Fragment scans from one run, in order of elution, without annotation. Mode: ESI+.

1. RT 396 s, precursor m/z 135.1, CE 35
    89.0  1000
    117.0  151
    87.9  12

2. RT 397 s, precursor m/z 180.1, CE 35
    136.0  1000
    137.1  375
    62.9  201
    61.9  172
    162.1  60
    88.0  43
    163.1  24
    118.1  18
    134.2  13

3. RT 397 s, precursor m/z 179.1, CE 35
    161.1  1000
    136.0  316
    117.1  270
    135.0  262
    62.9  255
    133.1  241
    62.0  116
    71.0  39
    115.1  36
    61.0  33
    151.2  31
    143.1  19
    107.2  16
    137.2  16

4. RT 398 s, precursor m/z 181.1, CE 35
    137.0  1000
    63.0  332
    136.0  332
    62.0  60
    163.0  28
    138.1  27
    119.0  14
    162.1  10

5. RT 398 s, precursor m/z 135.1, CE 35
    88.9  1000
    117.0  179
    75.0  22

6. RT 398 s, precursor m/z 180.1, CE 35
    136.0  1000
    137.0  373
    63.0  202
    61.9  195
    162.1  70
    87.9  48
    163.1  23
    118.1  19
    134.2  14

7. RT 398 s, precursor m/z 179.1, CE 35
    161.1  1000
    136.1  294
    117.0  253
    62.9  240
    133.1  217
    135.0  209
    62.0  89
    151.1  40
    71.0  38
    107.2  29
    115.1  28
    137.1  22
    61.0  20
    162.2  18

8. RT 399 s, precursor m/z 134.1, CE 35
    87.9  1000
    116.0  149
    117.0  31
    74.0  19

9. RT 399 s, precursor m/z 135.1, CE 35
    88.9  1000
    87.9  234
    117.0  198
    90.1  33
    116.0  31
    75.0  20
    118.1  17

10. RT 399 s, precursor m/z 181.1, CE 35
    136.9  1000
    62.9  281
    163.0  19
    135.7  12

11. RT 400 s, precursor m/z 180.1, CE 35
    136.0  1000
    137.0  392
    62.9  201
    62.0  198
    162.1  94
    88.1  43
    163.2  30
    118.1  16

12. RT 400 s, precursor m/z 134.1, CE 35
    88.0  1000
    116.0  141
    117.0  39
    87.1  30
    74.0  16
    89.0  11

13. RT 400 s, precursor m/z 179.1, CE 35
    161.0  1000
    117.1  292
    63.0  229
    133.2  221
    136.0  216
    135.0  172
    62.0  86
    71.0  42
    151.2  40
    115.1  37
    107.1  27
    60.9  25
    143.1  20
    162.1  18

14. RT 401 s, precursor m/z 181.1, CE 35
    136.9  1000
    62.9  290
    163.0  19
    119.1  11

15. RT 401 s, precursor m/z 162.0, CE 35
    118.0  1000
    119.0  343
    61.9  84
    63.0  81
    144.1  41
    134.1  26
    116.0  13
    145.1  11

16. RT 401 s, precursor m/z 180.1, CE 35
    136.0  1000
    137.0  364
    63.0  212
    61.9  210
    162.1  97
    163.2  64
    118.2  22
    88.0  22
    161.2  15
    134.0  15

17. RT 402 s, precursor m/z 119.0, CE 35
    101.0  1000
    75.0  708
    102.1  657
    71.0  138
    90.0  108
    72.0  92
    73.0  86
    91.1  78
    60.0  37
    59.0  14

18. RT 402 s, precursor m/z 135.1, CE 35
    89.0  1000
    88.0  250
    117.0  169
    90.0  38
    115.9  34
    118.0  14
    91.0  12
    75.0  11

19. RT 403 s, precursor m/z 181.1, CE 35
    137.0  1000
    63.0  276
    163.0  35

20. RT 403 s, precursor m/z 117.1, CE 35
    71.0  1000
    99.1  34
    88.9  15

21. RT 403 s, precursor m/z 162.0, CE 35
    118.0  1000
    119.0  353
    144.1  237
    116.1  106
    61.9  80
    63.0  79
    115.1  57
    134.2  26
    145.1  23
    143.2  20
    71.0  13

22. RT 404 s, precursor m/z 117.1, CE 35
    70.9  1000
    99.0  17

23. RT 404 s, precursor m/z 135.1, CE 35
    89.0  1000
    117.0  158
    75.0  38
    103.1  14
    107.1  10

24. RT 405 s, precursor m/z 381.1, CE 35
    201.1  1000
    219.2  919
    363.2  471
    180.2  74
    291.2  68
    300.0  62
    281.0  57
    179.1  47
    275.6  44
    352.2  41
    232.8  38
    263.2  33
    336.8  33
    242.3  32

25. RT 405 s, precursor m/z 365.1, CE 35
    203.1  1000
    185.1  632

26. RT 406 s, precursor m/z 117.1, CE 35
    71.0  1000
    99.0  16

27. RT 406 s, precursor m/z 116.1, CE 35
    69.9  1000
    98.0  11

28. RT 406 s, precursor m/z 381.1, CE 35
    219.1  1000
    201.1  841
    363.2  65
    180.0  43
    362.3  38
    246.9  37
    274.3  36
    290.2  35
    177.2  32
    317.2  32
    350.5  29
    178.0  22
    319.5  22
    179.2  21

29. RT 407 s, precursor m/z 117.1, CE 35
    71.0  1000
    99.0  24
    89.0  13

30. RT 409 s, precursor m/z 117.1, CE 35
    70.9  1000
    88.9  53
    99.0  50
    74.9  12

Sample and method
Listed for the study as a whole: Medicago truncatula, blank sample
MS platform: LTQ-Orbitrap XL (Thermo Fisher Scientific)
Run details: tissue: shoot; organism: Medicago truncatula; cultivar: Jemalong A17; treatment: 15N-labeled
Title: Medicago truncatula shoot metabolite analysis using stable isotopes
